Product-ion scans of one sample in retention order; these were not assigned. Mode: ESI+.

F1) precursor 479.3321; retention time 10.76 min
<peaks>
116.1067		153
125.0707		124
126.0663		113
228.2328		225
256.2631		402
379.2864		201
380.2767		131
479.3349		999
</peaks>

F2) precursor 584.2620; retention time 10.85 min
<peaks>
227.1166		41
245.2278		45
263.2350		35
286.1307		124
287.1320		34
297.1256		39
299.1391		999
300.1419		351
385.3819		37
584.2637		188
</peaks>

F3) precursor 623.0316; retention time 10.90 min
<peaks>
123.1180		140
288.9270		118
321.2379		140
415.9711		114
475.9904		132
540.0025		376
558.0219		118
619.5145		999
620.5189		371
623.0317		231
</peaks>

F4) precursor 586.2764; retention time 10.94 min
<peaks>
95.0850		68
286.1299		178
288.1459		205
289.1469		58
299.1387		999
300.1413		141
301.1547		864
302.1574		156
584.2586		91
586.2794		195
</peaks>

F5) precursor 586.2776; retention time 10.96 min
<peaks>
271.1083		58
273.1581		39
286.1304		138
288.1461		157
299.1396		999
300.1423		164
301.1546		896
302.1571		116
584.2610		91
586.2781		219
</peaks>

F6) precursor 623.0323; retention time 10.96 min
<peaks>
351.9629		173
353.9558		190
393.9713		176
413.9747		334
475.9913		311
477.9903		266
540.0070		564
558.0154		397
619.5158		423
623.0319		999
</peaks>

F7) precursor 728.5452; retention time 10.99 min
<peaks>
145.1010		88
184.0734		999
319.2406		143
337.2532		325
338.2578		71
412.2840		682
413.2896		127
430.2940		237
448.2999		80
710.5339		86
</peaks>

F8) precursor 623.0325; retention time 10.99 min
<peaks>
274.9317		297
289.9438		343
330.9525		291
331.9538		317
455.9922		348
540.0043		488
558.0200		302
619.5146		959
620.5279		514
623.0259		999
</peaks>

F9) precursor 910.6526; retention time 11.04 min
<peaks>
133.0883		70
179.1093		46
281.2423		43
337.2835		82
906.6968		188
907.7053		141
910.6503		999
</peaks>

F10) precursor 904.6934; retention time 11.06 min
<peaks>
133.0857		223
177.1148		139
305.9691		59
313.2825		66
887.6606		59
900.5984		139
901.5928		140
904.6935		999
</peaks>

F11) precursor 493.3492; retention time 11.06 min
<peaks>
174.9944		27
221.2263		33
263.2315		36
270.3201		40
377.2297		28
405.3058		48
477.3937		29
490.3689		41
491.4118		31
493.3496		999
</peaks>

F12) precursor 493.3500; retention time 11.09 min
<peaks>
245.2273		270
263.2381		130
295.2571		78
400.2405		112
491.3998		199
493.3518		999
</peaks>

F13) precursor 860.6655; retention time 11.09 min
<peaks>
133.0858		197
177.1110		94
238.0490		57
283.2663		56
385.3769		61
601.5211		58
843.6389		101
844.6543		57
858.6166		58
860.6616		999
</peaks>

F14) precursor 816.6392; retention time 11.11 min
<peaks>
115.0788		36
127.1477		39
133.0861		92
134.0939		61
177.1128		73
184.0761		75
283.2638		51
799.6112		101
800.6100		90
816.6412		999
</peaks>

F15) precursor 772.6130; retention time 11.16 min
<peaks>
133.0863		242
184.0737		312
221.1382		106
341.3335		55
393.2943		99
413.2601		64
755.5900		111
756.5797		73
770.5615		117
772.6131		999
</peaks>

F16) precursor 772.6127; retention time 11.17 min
<peaks>
133.0862		171
177.1126		98
184.0730		203
215.1461		80
283.2627		85
393.2961		91
405.2956		201
755.5814		115
770.5737		100
772.6128		999
</peaks>

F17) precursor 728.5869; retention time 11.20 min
<peaks>
133.0853		135
184.0734		999
209.1334		154
319.2413		173
337.2574		141
412.2852		385
694.5415		257
695.5392		125
711.5588		124
728.5884		796
</peaks>

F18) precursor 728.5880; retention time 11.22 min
<peaks>
133.0872		124
184.0736		999
209.1325		69
319.2389		72
337.2538		66
412.2835		137
694.5396		68
711.5597		81
712.5593		56
728.5847		579
</peaks>

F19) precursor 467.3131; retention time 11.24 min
<peaks>
109.1020		30
173.0561		45
239.1501		27
317.2447		97
465.3645		36
467.3127		999
</peaks>

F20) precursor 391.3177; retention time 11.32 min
<peaks>
149.0365		74
205.0722		42
391.3185		999
</peaks>

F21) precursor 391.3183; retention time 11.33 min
<peaks>
133.1005		21
391.3197		999
</peaks>

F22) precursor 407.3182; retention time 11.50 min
<peaks>
319.2603		81
320.2640		18
407.3167		999
</peaks>

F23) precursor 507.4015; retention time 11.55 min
<peaks>
126.0595		22
135.1208		29
263.2388		19
335.2529		101
505.3825		22
505.4200		36
505.5081		58
507.4013		999
</peaks>

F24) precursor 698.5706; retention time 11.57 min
<peaks>
306.2797		999
307.2821		250
324.2876		191
325.2922		44
339.2665		130
662.5502		98
663.5535		54
680.5608		238
681.5631		135
682.5670		31
</peaks>

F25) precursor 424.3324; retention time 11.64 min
<peaks>
137.0954		85
149.1330		64
164.0820		123
165.0909		999
166.0940		105
177.0893		59
203.1067		74
205.1226		168
273.1851		78
424.3341		499
</peaks>

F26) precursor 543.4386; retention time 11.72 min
<peaks>
101.0723		68
256.2612		54
266.2792		113
284.2918		92
285.2949		59
522.5222		135
523.5213		120
540.5376		46
541.5366		208
543.4390		999
</peaks>

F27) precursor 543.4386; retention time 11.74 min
<peaks>
256.2636		76
266.2818		90
284.2957		155
522.5237		252
523.5289		71
524.5319		55
540.5319		139
541.4614		72
541.5364		70
543.4380		999
</peaks>

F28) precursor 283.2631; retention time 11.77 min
<peaks>
103.0765		959
149.1328		508
247.2450		999
</peaks>

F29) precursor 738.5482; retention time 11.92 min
<peaks>
144.0812		33
313.2696		49
407.1570		32
434.2673		35
454.2920		31
484.3274		38
577.4971		34
735.4615		37
735.5366		31
738.5480		999
</peaks>

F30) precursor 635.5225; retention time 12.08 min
<peaks>
185.1332		20
323.2557		70
324.2614		47
335.2573		265
336.2577		41
338.2372		25
355.2639		104
632.4936		29
633.5074		140
635.5229		999
</peaks>

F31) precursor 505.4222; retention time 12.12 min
<peaks>
256.2628		339
262.2557		78
284.2958		299
326.3469		44
340.3508		52
491.4559		41
502.4622		40
503.2747		85
503.3897		50
505.4224		999
</peaks>

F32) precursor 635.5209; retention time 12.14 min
<peaks>
264.2698		49
321.2387		270
322.2423		57
323.2564		67
335.2542		230
339.2477		46
355.2648		82
632.4915		63
633.5067		827
635.5208		999
</peaks>

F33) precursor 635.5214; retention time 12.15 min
<peaks>
189.1626		44
321.2401		370
322.2422		114
323.2557		115
335.2556		361
355.2641		267
356.2639		68
632.4908		44
633.5065		961
635.5217		999
</peaks>

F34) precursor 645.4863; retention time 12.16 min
<peaks>
246.2272		45
263.2348		33
264.2404		47
280.2335		29
362.2640		50
642.4805		69
643.4902		213
643.6343		33
645.4841		999
</peaks>

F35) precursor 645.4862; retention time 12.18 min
<peaks>
125.0911		46
235.1293		46
562.4336		52
641.4752		62
642.4759		116
643.4894		217
645.4869		999
</peaks>

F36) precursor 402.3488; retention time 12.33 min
<peaks>
136.0492		130
137.0583		279
138.0672		112
149.0943		52
163.0739		110
177.0903		226
400.4199		56
402.3496		999
</peaks>

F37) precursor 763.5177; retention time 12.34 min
<peaks>
101.0712		999
102.0741		76
184.0733		347
185.0754		61
495.2617		68
496.2692		45
759.5661		41
760.5720		41
761.5638		26
763.5137		151
</peaks>

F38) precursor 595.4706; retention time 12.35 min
<peaks>
153.1247		65
279.2257		93
297.2782		63
301.2063		43
310.3085		70
337.2726		44
593.5436		54
595.4675		999
</peaks>

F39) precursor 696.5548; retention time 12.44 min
<peaks>
173.1588		95
175.1376		95
199.1516		121
212.1235		127
213.1622		120
215.1774		113
339.2733		159
399.1759		118
414.3006		999
415.3042		439
</peaks>

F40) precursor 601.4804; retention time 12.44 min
<peaks>
109.1025		52
173.0787		62
283.2646		60
297.2763		63
305.2446		60
319.2231		279
598.4739		79
598.5192		59
599.4751		71
601.4799		999
</peaks>

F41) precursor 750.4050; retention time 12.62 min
<peaks>
152.0816		119
653.3234		68
655.3057		59
693.3472		58
709.3770		999
709.4852		84
710.3807		546
711.3754		607
712.3810		194
713.3782		70
</peaks>

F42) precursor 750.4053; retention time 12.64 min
<peaks>
138.0549		73
151.1009		82
693.3556		50
695.3536		53
709.3784		999
709.4933		143
710.3860		532
711.3796		579
712.3764		170
748.5299		82
</peaks>

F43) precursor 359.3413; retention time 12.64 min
<peaks>
122.0834		114
123.0911		245
135.0897		126
149.1079		104
163.1231		47
359.3412		999
</peaks>

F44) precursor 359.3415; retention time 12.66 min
<peaks>
121.0762		31
122.0863		52
123.0913		171
124.0951		40
135.0932		43
149.1052		42
163.1230		34
191.1590		39
344.3189		40
359.3422		999
</peaks>

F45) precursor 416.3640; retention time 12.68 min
<peaks>
122.0719		63
123.0784		38
150.0676		183
151.0752		823
152.0797		98
164.0813		39
177.0906		96
191.1059		160
192.1076		36
416.3637		999
</peaks>

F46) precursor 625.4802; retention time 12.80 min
<peaks>
189.1275		87
233.1504		130
275.1602		138
331.2267		91
540.0006		91
622.0220		170
622.4937		131
623.0406		144
623.4678		351
625.4806		999
</peaks>

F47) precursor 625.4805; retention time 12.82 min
<peaks>
165.0908		101
233.1512		132
247.1332		77
261.1449		77
273.1868		82
622.0352		89
622.4897		94
623.0342		87
623.4647		348
625.4818		999
</peaks>

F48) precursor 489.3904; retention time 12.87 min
<peaks>
489.2894		43
489.3899		999
</peaks>

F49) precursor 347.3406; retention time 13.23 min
<peaks>
123.0927		216
135.0915		73
137.1050		170
268.0608		53
332.3219		47
347.3410		999
</peaks>

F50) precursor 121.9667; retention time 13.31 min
<peaks>
103.9552		382
104.9588		133
105.9529		427
107.0608		222
121.9665		999
</peaks>

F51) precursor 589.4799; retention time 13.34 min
<peaks>
175.1445		16
269.2529		24
293.2077		19
321.2383		259
322.2442		87
323.2486		37
586.5056		20
587.4574		24
587.5450		98
589.4807		999
</peaks>

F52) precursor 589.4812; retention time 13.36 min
<peaks>
265.2444		41
269.2474		40
293.2093		103
294.2084		40
297.2780		26
321.2408		160
322.2442		43
323.2551		59
587.5466		75
589.4805		999
</peaks>

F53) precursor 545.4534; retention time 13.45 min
<peaks>
269.2459		26
297.2748		46
298.2804		28
317.2422		33
545.4534		999
</peaks>

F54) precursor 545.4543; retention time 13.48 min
<peaks>
247.2341		12
269.2451		10
317.2484		46
545.4536		999
</peaks>

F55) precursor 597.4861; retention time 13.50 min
<peaks>
133.1010		100
263.2356		150
265.2523		66
283.2645		192
284.2696		114
295.2648		90
561.4930		98
595.4354		66
595.4655		71
597.4846		999
</peaks>

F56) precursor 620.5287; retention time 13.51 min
<peaks>
279.2273		37
319.2213		50
320.2256		49
321.2359		41
323.2574		74
324.2554		69
587.5000		38
617.5110		999
618.5143		597
620.5290		71
</peaks>

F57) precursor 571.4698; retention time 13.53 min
<peaks>
123.1166		32
177.1684		20
238.2237		20
247.2437		26
255.2373		22
256.2318		25
265.2555		25
269.2486		49
297.2765		51
571.4707		999
</peaks>

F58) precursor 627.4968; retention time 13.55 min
<peaks>
101.0699		105
151.0741		66
560.4981		83
625.3229		51
625.4816		346
627.4968		999
</peaks>

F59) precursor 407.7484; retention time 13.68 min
<peaks>
125.0004		349
155.0068		187
163.0144		546
184.0720		411
217.0335		190
334.1708		196
335.1641		380
337.1667		999
338.1699		248
339.1639		335
</peaks>

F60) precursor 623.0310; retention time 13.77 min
<peaks>
311.9446		216
351.9570		200
393.9694		251
413.9796		288
415.9720		218
455.9939		218
475.9894		334
477.9893		546
540.0054		624
623.0291		999
</peaks>

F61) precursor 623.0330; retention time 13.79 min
<peaks>
269.9414		239
289.9446		314
331.9510		283
393.9705		244
415.9713		340
455.9922		250
475.9943		428
540.0084		880
558.0177		450
623.0305		999
</peaks>

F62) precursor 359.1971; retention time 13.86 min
<peaks>
145.0064		101
173.0384		94
175.0363		87
201.0719		133
219.0454		108
226.8991		106
297.1611		96
299.1802		226
357.1813		515
359.1970		999
</peaks>

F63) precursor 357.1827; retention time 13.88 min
<peaks>
145.0101		104
159.0219		178
173.0354		170
191.0121		100
215.0653		131
245.0642		127
297.1599		240
299.1712		128
355.1701		359
357.1815		999
</peaks>

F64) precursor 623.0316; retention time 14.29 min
<peaks>
351.9578		269
393.9652		359
413.9795		313
415.9618		197
455.9915		211
475.9874		297
477.9888		327
540.0060		999
558.0145		334
623.0311		965
</peaks>

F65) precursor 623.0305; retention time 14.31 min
<peaks>
331.9527		291
351.9610		328
393.9688		460
415.9758		341
455.9851		378
475.9865		417
477.9882		435
540.0051		658
558.0207		365
623.0302		999
</peaks>

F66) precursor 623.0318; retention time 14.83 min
<peaks>
247.9301		334
289.9390		321
393.9681		419
455.9864		504
457.9816		307
476.0005		431
477.9916		538
540.0041		999
558.0208		382
623.0361		726
</peaks>

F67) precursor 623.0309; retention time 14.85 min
<peaks>
287.9468		261
331.9569		537
333.9460		302
353.9526		258
393.9697		223
475.9998		229
477.9883		324
540.0061		911
558.0173		262
623.0305		999
</peaks>

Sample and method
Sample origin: Homo sapiens
Instrument: maXis
Study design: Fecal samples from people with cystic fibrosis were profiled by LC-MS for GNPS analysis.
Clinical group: cystic fibrosis
Material: feces
Study: CF Fecal study
